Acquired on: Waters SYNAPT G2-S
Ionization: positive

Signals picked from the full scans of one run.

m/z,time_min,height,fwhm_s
1025.257,21.54,5.7e2,13
258.271,21.54,4.9e2,19
1058.256,21.54,3.9e2,4
161.043,21.55,7.4e2,2
1098.273,21.55,7.3e2,5
237.051,21.55,4.0e2,12
1100.268,21.55,4.6e2,14
1056.230,21.56,6.1e2,3
1169.286,21.56,8.5e2,14
751.198,21.56,5.1e2,10
182.186,21.59,4.1e2,15
762.193,21.60,5.5e2,4
1097.289,21.60,4.2e2,4
1099.276,21.60,3.8e2,4
450.029,21.61,4.7e2,18
1132.250,21.61,3.8e2,3
981.251,21.61,4.9e2,3
1171.286,21.62,8.4e2,8
103.020,21.62,7.3e2,2
984.242,21.62,4.2e2,10
415.021,21.62,4.0e2,5
253.025,21.62,5.3e2,10
147.046,21.62,4.0e2,1
178.056,21.63,4.1e2,12
836.194,21.63,6.8e2,6
252.029,21.63,4.3e2,6
910.219,21.63,5.7e2,6
391.038,21.63,4.0e2,10
1096.261,21.64,7.7e2,5
1025.257,21.64,6.5e2,2
614.148,21.64,6.0e2,6
1130.249,21.64,5.7e2,5
1169.294,21.64,5.3e2,5
237.053,21.64,4.8e2,8
799.198,21.64,3.9e2,8
1055.235,21.65,8.0e2,2
984.229,21.65,7.2e2,29
951.231,21.65,5.5e2,5
119.014,21.65,5.5e2,10
910.209,21.72,6.4e2,6
